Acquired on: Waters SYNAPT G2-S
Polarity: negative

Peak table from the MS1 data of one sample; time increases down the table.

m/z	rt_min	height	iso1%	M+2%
118.966	14.09	4.1e2	-	-
642.810	14.09	3.3e2	-	-
352.858	14.09	3.1e2	-	-
560.762	14.09	2.9e2	-	-
550.807	14.09	2.6e2	-	-
494.809	14.09	2.5e2	-	-
528.853	14.09	2.3e2	-	-
292.925	14.12	6.2e2	-	-
596.808	14.12	5.0e2	-	-
248.901	14.12	3.4e2	-	-
592.834	14.12	3.3e2	-	-
446.904	14.14	1.0e3	-	-
514.892	14.14	8.8e2	-	-
218.982	14.14	3.7e2	-	-
272.881	14.16	6.3e2	-	-
382.895	14.16	5.8e2	-	-
582.879	14.16	5.7e2	-	-
648.826	14.16	3.0e2	-	-
321.855	14.16	2.9e2	-	-
224.938	14.17	9.7e2	-	-
360.913	14.17	5.4e2	-	-
178.933	14.17	4.5e2	-	-
162.894	14.17	3.0e2	-	-
148.956	14.17	2.2e2	-	-
274.884	14.19	3.3e2	-	-
650.865	14.19	3.3e2	-	-
160.922	14.19	2.5e2	-	-
176.952	14.19	2.4e2	-	-
586.856	14.21	5.6e2	-	-
397.858	14.21	2.2e2	-	-
254.917	14.22	5.8e2	-	-
376.880	14.22	3.9e2	-	-
102.957	14.22	2.8e2	-	-
654.842	14.22	2.2e2	-	-
596.844	14.22	2.1e2	-	-
450.881	14.24	7.0e2	-	-
518.869	14.24	7.0e2	-	-
366.930	14.24	2.5e2	-	-
420.845	14.24	2.4e2	-	-
536.841	14.24	2.3e2	-	-
113.989	14.24	2.3e2	-	-
460.871	14.24	2.3e2	-	-
308.893	14.26	6.3e2	-	-
134.865	14.26	4.5e2	-	-
428.901	14.26	3.9e2	-	-
314.907	14.26	3.7e2	-	-
284.930	14.26	3.7e2	-	-
234.869	14.26	3.3e2	-	-
238.870	14.26	2.6e2	-	-
414.832	14.26	2.3e2	-	-
172.959	14.26	2.2e2	-	-
520.909	14.28	6.1e2	-	-
186.930	14.28	4.6e2	-	-
132.868	14.28	3.2e2	-	-
544.829	14.28	3.2e2	-	-
311.933	14.28	2.7e2	-	-
734.724	14.28	2.5e2	-	-
456.900	14.28	2.1e2	-	-
339.867	14.30	6.1e2	-	-
588.896	14.30	4.3e2	-	-
392.884	14.30	3.0e2	-	-
452.921	14.32	9.1e2	-	-
276.896	14.32	2.6e2	-	-
298.943	14.34	3.4e2	-	-
670.814	14.34	3.0e2	-	-
186.872	14.34	2.6e2	-	-
490.805	14.36	2.6e2	-	-
332.879	14.37	3.7e2	-	-
431.839	14.37	2.8e2	-	-
510.816	14.37	2.8e2	-	-
278.858	14.39	3.6e2	-	-
152.895	14.39	2.2e2	-	-
596.811	14.41	4.7e2	-	-
550.804	14.41	2.6e2	-	-
516.833	14.41	2.6e2	-	-
196.907	14.42	4.7e2	-	-
271.876	14.42	2.9e2	-	-
560.795	14.42	2.9e2	-	-
274.883	14.42	2.7e2	-	-
400.869	14.44	4.4e2	-	-
426.862	14.44	4.2e2	-	-
242.909	14.44	3.3e2	-	-
238.915	14.44	2.7e2	-	-
310.859	14.44	2.5e2	-	-
616.757	14.44	2.2e2	-	-
290.888	14.46	6.7e2	-	-
676.793	14.46	2.2e2	-	-
406.822	14.49	3.1e2	-	-
396.871	14.49	2.9e2	-	-
340.869	14.49	2.9e2	-	-
482.820	14.49	2.6e2	-	-
476.844	14.49	2.5e2	-	-
598.853	14.49	2.2e2	-	-
750.658	14.49	2.2e2	-	-
292.834	14.49	2.2e2	-	-
430.804	14.50	6.0e2	-	-
498.825	14.50	5.9e2	-	-
295.831	14.50	3.3e2	-	-
292.889	14.50	3.0e2	-	-
702.752	14.50	2.4e2	-	-
476.772	14.52	5.8e2	-	-
508.747	14.52	5.5e2	-	-
474.812	14.52	2.9e2	-	-
696.740	14.52	2.6e2	-	-
614.714	14.52	2.2e2	-	-
410.820	14.54	3.6e2	-	-
238.840	14.54	2.9e2	-	-
395.890	14.54	2.1e2	-	-
342.835	14.56	5.5e2	-	-
246.885	14.56	3.3e2	-	-
544.831	14.56	2.4e2	-	-
444.865	14.57	3.6e2	-	-
424.821	14.57	3.1e2	-	-
562.697	14.57	2.2e2	-	-
848.612	14.59	2.5e2	-	-
180.900	14.59	2.2e2	-	-
646.716	14.59	2.1e2	-	-
466.817	14.61	2.3e2	-	-
550.809	14.62	2.7e2	-	-
364.834	14.62	2.7e2	-	-
440.887	14.62	2.3e2	-	-
404.845	14.62	2.3e2	-	-
152.913	14.64	4.1e2	-	-
470.794	14.64	3.1e2	-	-
608.705	14.64	2.2e2	-	-
560.759	14.67	4.5e2	-	-
630.688	14.67	3.3e2	-	-
545.798	14.67	2.2e2	-	-
702.755	14.69	2.9e2	-	-
608.807	14.69	2.3e2	-	-
410.826	14.69	2.3e2	-	-
292.835	14.69	2.2e2	-	-
326.802	14.69	2.2e2	-	-
264.873	14.70	3.2e2	-	-
514.790	14.70	3.0e2	-	-
606.768	14.70	2.7e2	-	-
189.931	14.70	2.6e2	-	-
474.781	14.70	2.1e2	-	-
308.894	14.72	3.0e2	-	-
149.900	14.72	3.0e2	-	-
229.894	14.72	2.7e2	-	-
344.834	14.74	2.6e2	-	-
194.925	14.74	2.4e2	-	-
338.858	14.74	2.4e2	-	-
560.796	14.76	2.7e2	-	-
540.723	14.76	2.2e2	-	-
744.643	14.79	2.5e2	-	-
698.674	14.79	2.4e2	-	-
488.835	14.81	2.8e2	-	-
227.877	14.81	2.5e2	-	-
734.722	14.82	3.5e2	-	-
242.912	14.85	2.8e2	-	-
461.842	14.85	2.7e2	-	-
475.814	14.85	2.4e2	-	-
614.782	14.85	2.2e2	-	-
